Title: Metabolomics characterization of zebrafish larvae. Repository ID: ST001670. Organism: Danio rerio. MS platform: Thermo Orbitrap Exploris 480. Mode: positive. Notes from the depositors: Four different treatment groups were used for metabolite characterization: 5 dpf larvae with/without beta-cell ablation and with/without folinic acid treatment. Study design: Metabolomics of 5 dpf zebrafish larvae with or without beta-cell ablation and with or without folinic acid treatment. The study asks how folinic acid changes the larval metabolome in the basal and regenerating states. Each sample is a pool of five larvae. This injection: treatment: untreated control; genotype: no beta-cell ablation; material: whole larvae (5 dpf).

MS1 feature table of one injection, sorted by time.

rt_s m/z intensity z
448 570.999 5.2e5 1
448 287.064 5.0e5 -
448 316.150 4.8e5 -
448 489.114 3.9e5 -
448 231.097 3.8e5 -
448 131.069 3.7e5 -
448 274.125 2.0e5 -
448 241.119 1.9e5 -
448 617.023 1.7e5 -
448 425.177 1.6e5 -
448 344.086 1.6e5 -
448 768.033 1.5e5 -
448 126.022 1.5e5 -
448 221.077 1.5e5 -
448 92.016 1.5e5 -
448 378.151 1.4e5 -
448 87.092 1.3e5 -
448 199.144 1.2e5 -
448 201.123 1.2e5 -
448 102.034 1.1e5 -
448 82.537 1.1e5 -
448 160.097 9.7e4 -
448 356.145 9.2e4 -
448 305.109 8.8e4 -
448 258.119 8.5e4 -
448 384.188 8.0e4 -
448 162.087 7.8e4 -
449 278.064 8.1e5 -
449 231.036 6.1e5 -
449 284.084 4.5e5 -
449 267.057 3.8e5 -
449 189.123 3.6e5 -
449 246.108 3.4e5 -
449 207.005 3.3e5 -
449 193.082 3.0e5 -
449 98.984 3.0e5 -
449 158.129 2.9e5 -
449 127.039 2.9e5 -
449 146.064 2.0e5 -
449 332.193 2.0e5 -
449 213.025 1.9e5 -
449 133.059 1.8e5 -
449 106.086 1.7e5 -
449 124.024 1.3e5 -
449 413.124 1.2e5 -
449 544.991 1.2e5 -
449 563.923 1.1e5 -
449 283.019 1.1e5 -
449 774.054 9.8e4 -
449 148.097 8.9e4 -
449 148.043 7.7e4 -
449 86.063 7.4e4 -
449 218.059 6.7e5 -
449 447.068 4.9e5 -
449 164.093 2.8e5 -
449 201.033 2.2e5 -
449 314.171 2.1e5 -
449 152.049 1.7e5 -
449 285.119 1.5e5 -
449 360.081 1.4e5 -
449 653.225 1.3e5 -
449 224.128 1.3e5 -
449 545.957 1.3e5 -
449 447.112 1.2e5 -
449 270.120 1.1e5 -
449 586.976 1.1e5 -
449 196.004 1.0e5 -
449 255.145 9.5e4 -
449 100.076 9.2e4 -
449 195.968 7.8e4 -
450 637.202 8.1e5 -
450 140.002 7.2e5 -
450 246.091 7.0e5 -
450 625.181 6.4e5 -
450 641.205 6.1e5 -
450 271.104 5.9e5 1
450 214.099 4.9e5 -
450 313.596 2.5e5 -
450 183.061 2.2e5 -
450 350.085 2.1e5 -
450 319.606 1.9e5 -
450 636.199 1.7e5 -
450 354.092 1.5e5 -
450 257.053 1.5e5 -
450 480.018 1.4e5 -
450 556.138 1.2e5 -
450 579.183 1.1e5 -
450 334.150 1.1e5 -
450 602.170 1.1e5 -
450 635.139 8.7e4 -
450 360.112 8.5e4 -
450 356.105 7.7e4 -
451 640.204 3.6e5 -
451 158.012 2.3e5 -
451 199.999 1.6e5 -
451 624.178 1.1e5 -
451 669.079 8.5e4 -
451 888.532 6.9e5 -
451 93.059 5.5e5 -
451 887.762 5.5e5 1
